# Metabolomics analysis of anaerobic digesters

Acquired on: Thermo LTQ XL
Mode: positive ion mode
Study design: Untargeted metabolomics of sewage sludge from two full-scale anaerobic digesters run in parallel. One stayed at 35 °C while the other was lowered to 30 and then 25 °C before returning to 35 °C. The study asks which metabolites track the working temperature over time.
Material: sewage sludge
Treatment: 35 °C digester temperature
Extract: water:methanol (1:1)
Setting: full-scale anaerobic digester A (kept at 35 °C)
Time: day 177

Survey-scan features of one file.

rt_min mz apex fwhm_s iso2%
6.78 527.885 1.3e4 13 -
6.80 60.044 3.7e5 5 -
6.80 284.331 3.0e4 11 -
6.80 498.363 1.2e4 13 -
6.80 411.321 9.9e3 22 -
6.80 518.316 9.1e3 13 -
6.81 274.268 6.7e4 15 -
6.81 258.279 2.4e4 25 -
6.81 114.091 1.2e4 15 -
6.83 328.321 3.1e4 39 -
6.84 287.116 5.5e4 10 -
6.86 362.326 4.3e4 17 -
6.86 256.299 1.3e4 10 -
6.86 152.056 9.1e3 18 -
6.87 60.044 3.2e5 5 -
6.87 318.308 9.7e3 10 -
6.87 320.294 8.8e3 11 -
6.89 244.263 3.6e5 8 -
6.89 164.106 2.2e4 8 -
6.89 325.227 1.2e4 15 -
6.89 314.268 1.0e4 9 -
6.89 228.097 9.2e3 12 -
6.89 316.196 7.8e3 6 -
6.90 165.109 5.6e4 13 -
6.90 302.305 4.8e4 41 -
6.90 111.066 1.4e4 25 -
6.90 117.113 1.3e4 16 -
6.90 344.167 9.7e3 13 -
6.92 123.091 2.1e5 13 -
6.92 228.268 4.3e4 7 -
6.92 429.318 3.5e4 14 -
6.92 564.357 3.5e4 14 -
6.92 214.253 3.1e4 11 -
6.92 358.367 2.3e4 22 -
6.92 112.895 1.9e4 30 -
6.92 393.247 1.9e4 16 -
6.92 260.222 1.6e4 22 -
6.92 326.067 1.2e4 9 -
6.92 373.350 1.2e4 13 -
6.92 329.324 1.0e4 9 -
6.92 409.221 9.1e3 21 -
6.92 286.106 7.9e3 12 -
6.93 357.355 9.2e3 7 -
6.93 112.050 8.6e3 14 -
6.93 153.090 7.9e3 14 -
6.93 391.284 7.6e3 36 -
6.95 118.086 5.7e4 22 -
6.95 218.211 5.4e4 13 -
6.95 330.336 4.0e4 28 -
6.95 371.265 2.8e4 15 -
6.96 60.044 3.4e5 6 -
6.96 165.109 5.5e4 5 -
6.96 192.141 1.9e4 15 -
6.96 419.276 1.6e4 6 -
6.96 585.287 1.3e4 20 -
6.96 136.940 9.1e3 6 -
6.98 164.113 2.2e4 5 -
6.98 503.376 1.0e4 28 -
6.98 105.042 8.0e3 6 -
6.99 176.139 2.7e4 12 -
6.99 260.258 1.8e4 7 -
6.99 572.399 8.7e3 7 -
7.01 370.331 1.5e4 19 -
7.01 435.250 1.2e4 32 -
7.01 124.087 1.1e4 8 -
7.02 246.206 1.6e5 23 -
7.02 200.237 5.9e4 9 -
7.04 372.347 3.7e4 26 -
7.04 114.091 1.8e4 36 -
7.04 288.117 9.6e3 23 -
7.05 186.221 6.6e4 7 -
7.05 230.240 1.8e4 6 -
7.05 590.425 1.0e4 38 -
7.05 403.229 9.8e3 14 -
7.05 526.430 8.8e3 10 -
7.05 286.120 8.2e3 7 -
7.07 316.196 9.8e3 19 -
7.08 178.125 8.3e3 13 -
7.11 60.044 3.7e5 12 -
7.11 334.295 9.8e4 7 -
7.11 302.268 1.2e4 12 -
7.13 165.109 5.7e4 8 -
7.13 382.028 9.1e3 10 -
7.13 56.049 9.0e3 9 -
7.14 287.116 6.8e4 17 -
7.14 289.256 1.9e4 22 -
7.16 608.384 4.7e4 8 -
7.16 629.314 1.7e4 13 -
7.16 321.152 1.6e4 14 -
7.16 202.216 1.2e4 15 -
7.16 580.353 1.1e4 22 -
7.16 164.116 9.3e3 7 -
7.17 165.109 6.4e4 5 -
7.17 81.044 9.6e3 8 -
7.19 60.044 3.6e5 4 -
7.22 287.116 7.3e4 4 -
7.22 74.096 6.2e4 46 -
7.22 79.029 1.1e4 13 -
7.22 289.284 1.0e4 10 -
7.22 567.327 8.0e3 10 -
7.23 268.103 1.2e4 35 -
7.25 288.253 1.0e5 22 -
7.26 130.159 2.5e5 13 -
7.26 378.320 9.6e3 8 -
7.28 337.125 1.8e4 15 -
7.28 507.328 9.7e3 11 -
7.29 345.188 1.6e4 17 -
7.29 455.347 7.9e3 4 -
7.31 60.044 3.9e5 12 -
7.31 79.989 3.5e5 26 -
7.31 286.119 2.0e4 6 -
7.31 303.141 1.3e4 11 -
7.32 165.109 7.1e4 17 -
7.32 319.115 4.8e4 26 -
7.32 105.042 8.2e3 27 -
7.34 279.170 2.7e4 10 -
7.35 298.185 4.5e4 22 -
7.36 717.467 3.4e5 14 7
7.38 652.411 2.3e4 12 -
7.38 399.357 1.6e4 13 -
7.38 364.091 1.0e4 14 -
7.38 194.710 9.4e3 39 -
7.38 320.118 8.0e3 6 -
7.39 340.259 6.2e4 10 -
7.39 361.229 4.2e4 11 -
7.39 754.439 1.7e4 23 -
7.39 698.486 1.7e4 11 -
7.39 325.073 1.1e4 36 -
7.41 737.565 1.3e5 39 12
7.41 114.091 1.8e4 24 -
7.41 359.244 1.6e4 9 -
7.41 679.487 1.5e4 14 -
7.41 701.515 1.5e4 7 -
7.41 673.340 1.4e4 20 -
7.41 286.106 1.1e4 13 -
7.42 96.921 1.5e4 21 -
7.42 260.222 1.2e4 26 -
7.42 265.154 1.1e4 9 -
7.44 268.097 1.8e4 8 -
7.44 326.067 9.4e3 30 -
7.45 287.116 8.6e4 16 -
7.45 753.435 4.2e4 18 -
7.45 459.349 1.4e4 7 -
7.45 243.287 1.0e4 10 -
7.45 244.227 9.4e3 10 -
7.47 104.992 1.4e4 29 -
7.47 755.431 1.2e4 21 -
7.47 146.980 1.1e4 51 -
7.48 56.049 1.0e4 5 -
7.50 112.895 2.5e4 9 -
7.50 696.437 1.8e4 21 -
7.50 507.328 1.0e4 13 -
7.50 567.328 1.0e4 21 -
7.51 60.044 3.7e5 10 -
7.53 64.015 2.0e5 24 -
7.54 79.989 3.7e5 14 -
7.54 287.116 7.5e4 4 -
7.54 164.106 3.1e4 9 -
7.54 197.164 1.4e4 6 -
7.54 358.269 1.2e4 12 -
7.54 359.241 1.2e4 6 -
7.54 325.071 9.8e3 10 -
7.56 165.109 9.9e4 5 -
7.56 158.996 1.5e4 20 -
7.56 438.378 9.3e3 45 -
7.56 281.116 7.6e3 4 -
7.59 289.096 1.7e4 11 -
7.60 286.118 2.5e4 13 -
7.60 378.321 1.4e4 13 -
7.62 155.154 3.4e4 21 -
7.62 247.209 2.0e4 34 -
7.62 719.476 1.2e4 4 -
7.63 419.276 1.8e4 22 -
7.65 165.109 1.0e5 4 -
7.65 262.201 1.6e4 27 -
7.65 146.099 1.0e4 8 -
7.65 503.376 9.1e3 18 -
7.66 60.044 3.7e5 6 -
7.66 111.091 1.1e4 16 -
7.68 112.896 2.1e4 13 -
7.68 459.350 9.4e3 31 -
7.68 201.026 7.8e3 4 -
7.69 161.107 2.5e4 6 -
7.69 389.713 1.2e4 15 -
7.71 246.206 1.6e5 31 -
7.71 144.080 1.5e4 6 -
7.71 114.091 1.5e4 18 -
7.71 288.117 1.1e4 22 -
7.72 81.987 2.4e4 16 -
7.72 379.249 2.0e4 12 -
7.72 370.179 1.6e4 4 -
7.74 64.015 2.5e5 22 -
7.74 146.093 2.0e4 6 -
7.74 286.106 1.3e4 10 -
7.74 207.159 9.6e3 46 -
7.74 740.465 9.6e3 16 -
7.75 164.115 1.7e4 8 -
7.75 275.277 1.4e4 15 -
7.77 59.061 1.1e4 7 -
7.77 83.060 9.5e3 16 -
7.78 60.044 3.8e5 5 -
7.78 69.044 1.1e4 23 -
7.80 738.570 1.0e4 14 -
7.81 288.118 1.2e4 12 -
7.81 225.134 1.1e4 30 -
7.81 166.114 9.7e3 5 -
7.83 344.254 1.4e4 23 -
7.84 411.726 1.0e4 24 -
7.84 265.154 8.0e3 23 -
7.84 95.060 7.9e3 17 -
7.84 526.429 7.7e3 7 -
7.86 401.261 2.7e4 13 -
7.86 60.057 9.2e3 22 -
7.86 104.106 8.2e3 14 -
7.87 232.190 1.2e4 25 -
7.87 100.112 9.8e3 12 -
7.87 199.180 8.6e3 43 -
7.89 165.109 1.4e5 22 -
7.89 204.141 1.0e4 45 -
7.89 326.066 9.9e3 32 -
7.89 96.921 9.4e3 38 -
7.89 164.099 7.6e3 5 -
7.92 79.989 3.7e5 3 -
7.92 201.026 1.2e4 6 -
7.92 356.352 8.1e3 18 -
7.93 401.763 1.2e4 11 -
7.93 382.028 8.8e3 33 -
7.95 180.138 7.4e4 8 -
7.95 81.987 2.1e4 9 -
7.95 123.088 1.7e4 14 -
7.95 503.377 8.9e3 15 -
7.96 178.122 2.0e4 14 -
7.96 112.895 1.4e4 14 -
7.96 263.142 1.4e4 20 -
7.96 325.072 1.1e4 34 -
7.96 300.289 7.6e3 7 -
7.98 286.121 1.2e4 10 -
7.99 433.739 1.7e4 8 -
7.99 358.368 1.0e4 15 -
7.99 107.055 8.9e3 13 -
8.01 287.116 9.3e4 30 -
8.01 453.343 8.2e4 8 -
8.01 472.316 5.4e4 12 -
8.01 423.275 3.1e4 8 -
8.01 483.311 2.1e4 6 -
8.01 500.379 1.1e4 27 -
8.01 464.333 9.1e3 12 -
8.01 442.327 8.3e3 10 -
8.02 245.186 9.4e4 15 -
8.02 475.324 1.1e4 13 -
8.02 124.088 8.8e3 17 -
8.02 267.171 7.7e3 14 -
8.04 398.002 1.3e4 16 -
8.05 286.119 2.7e4 9 -
8.05 138.091 1.5e4 6 -
8.05 295.165 8.8e3 22 -
8.07 81.987 2.2e4 6 -
8.07 199.039 1.6e4 13 -
8.07 246.189 1.1e4 15 -
8.07 151.096 8.1e3 4 -
8.07 482.404 7.4e3 17 -
8.08 202.180 3.7e4 14 -
8.08 472.817 3.4e4 10 -
8.08 102.074 3.0e4 32 -
8.08 100.112 1.1e4 9 -
8.10 109.075 2.1e4 16 -
8.10 123.089 2.0e4 13 -
8.10 458.297 1.1e4 19 -
8.11 117.113 3.8e4 30 -
8.11 146.093 1.6e4 9 -
8.11 268.102 1.5e4 42 -
8.11 111.091 9.8e3 23 -
8.11 95.060 9.4e3 24 -
8.11 316.223 8.9e3 14 -
8.13 178.125 1.3e4 5 -
8.13 289.113 8.6e3 5 -
8.13 87.091 8.3e3 28 -
8.14 445.287 2.1e4 14 -
8.14 455.752 1.8e4 9 -
8.14 104.992 1.6e4 38 -
8.14 330.238 8.6e3 13 -
8.16 60.044 3.5e5 5 -
8.16 253.085 2.0e4 50 -
8.16 114.091 1.4e4 17 -
8.16 144.982 1.3e4 9 -
8.16 83.060 1.2e4 31 -
8.16 146.099 9.1e3 28 -
8.16 97.076 8.8e3 13 -
8.16 384.081 8.6e3 28 -
8.16 304.248 8.1e3 22 -
8.16 382.028 7.9e3 11 -
8.17 165.109 1.5e5 10 -
8.17 409.259 1.5e4 17 -
8.19 406.202 1.6e4 13 -
8.19 237.123 9.4e3 15 -
8.19 260.222 7.7e3 8 -
8.20 79.989 3.9e5 8 -
8.20 101.072 1.3e4 21 -
8.20 243.287 1.1e4 41 -
8.23 411.321 1.1e4 64 -
8.25 118.086 1.0e5 32 -
8.25 355.024 8.9e3 21 -
8.26 60.044 3.5e5 10 -
8.26 81.987 2.4e4 8 -
8.26 100.112 9.1e3 12 -
8.26 192.138 7.9e3 10 -
8.26 328.320 7.6e3 10 -
8.28 64.015 2.6e5 9 -
8.28 333.042 1.1e5 32 -
8.28 467.303 2.2e4 5 -
8.28 477.765 1.9e4 15 -
8.28 268.096 1.8e4 37 -
8.28 335.038 1.1e4 16 -
8.28 488.230 7.5e3 13 -
8.28 356.352 7.4e3 7 -
8.29 164.171 1.1e4 65 -
8.29 345.170 7.7e3 12 -
8.31 164.114 5.5e4 10 -
8.31 467.300 2.0e4 11 -
8.31 286.106 1.9e4 18 -
8.31 109.076 1.6e4 11 -
8.31 146.094 1.3e4 11 -
8.32 268.102 2.3e4 14 -
8.32 165.106 1.1e4 55 -
8.34 64.015 2.6e5 6 -
8.34 288.117 9.8e3 10 -
8.34 82.970 8.1e3 50 -
8.35 350.068 5.8e4 29 -
8.35 431.272 1.2e4 26 -
8.35 164.099 1.1e4 11 -
8.35 334.045 9.8e3 22 -
8.35 107.055 8.6e3 12 -
8.37 178.125 1.9e4 15 -
8.37 275.277 7.6e3 10 -
8.38 60.044 3.1e5 8 -
8.38 166.106 1.2e5 55 -
8.38 204.141 1.1e4 26 -
8.38 263.178 1.1e4 23 -
8.40 489.313 2.5e4 9 -
8.40 293.127 1.7e4 14 -
8.40 485.762 1.5e4 5 -
8.40 212.086 1.4e4 8 -
8.40 453.285 1.2e4 15 -
8.40 97.076 9.4e3 7 -
8.40 222.163 8.9e3 11 -
8.40 463.750 7.9e3 4 -
8.41 104.992 1.7e4 27 -
8.41 499.778 1.7e4 16 -
8.41 81.044 1.1e4 26 -
8.41 459.350 9.0e3 9 -
8.43 391.284 1.6e4 17 -
8.44 231.170 7.0e4 15 -
8.44 114.091 1.6e4 26 -
8.44 97.076 1.1e4 5 -
8.46 60.044 3.4e5 9 -
8.46 165.113 3.0e5 52 -
8.47 165.109 1.9e5 26 4
8.47 192.141 4.1e4 68 -
8.47 112.896 1.4e4 12 -
8.47 398.002 8.5e3 21 -
8.47 254.156 8.5e3 49 -
8.49 511.326 2.0e4 17 -
8.49 155.087 1.6e4 26 -
8.50 164.104 2.4e4 13 -
8.50 521.791 1.4e4 13 -
8.50 105.042 1.2e4 81 -
8.50 146.099 8.2e3 14 -
8.50 449.217 8.0e3 18 -
8.52 314.280 2.1e4 5 -
8.53 64.015 3.0e5 9 -
8.53 325.072 1.7e4 27 -
8.53 146.094 1.3e4 17 -
8.53 60.057 1.1e4 14 -
8.55 279.158 1.6e4 17 -
8.55 326.066 1.3e4 23 -
8.55 507.328 1.2e4 34 -
8.56 200.023 3.4e5 26 -
8.56 235.074 5.2e4 67 -
8.56 286.108 2.0e4 15 -
8.56 112.895 1.6e4 19 -
8.56 325.072 1.5e4 16 -
8.56 288.117 1.1e4 14 -
8.56 475.298 1.1e4 16 -
8.56 336.191 7.6e3 7 -
8.58 117.113 1.1e5 14 -
8.58 302.207 2.1e4 6 -
8.58 109.076 1.2e4 4 -
8.58 164.140 8.9e3 6 -
8.58 241.049 7.4e3 4 -
8.59 268.097 2.7e4 8 -
8.59 370.998 1.8e4 29 -
8.59 81.987 1.7e4 9 -
8.61 60.044 3.2e5 7 -
8.61 153.090 4.5e4 50 -
8.61 533.842 1.4e4 9 -
8.61 309.098 1.0e4 20 -
8.61 286.103 9.4e3 5 -
8.62 266.156 1.5e4 48 -
8.62 543.803 1.2e4 12 -
8.62 158.153 9.2e3 25 -
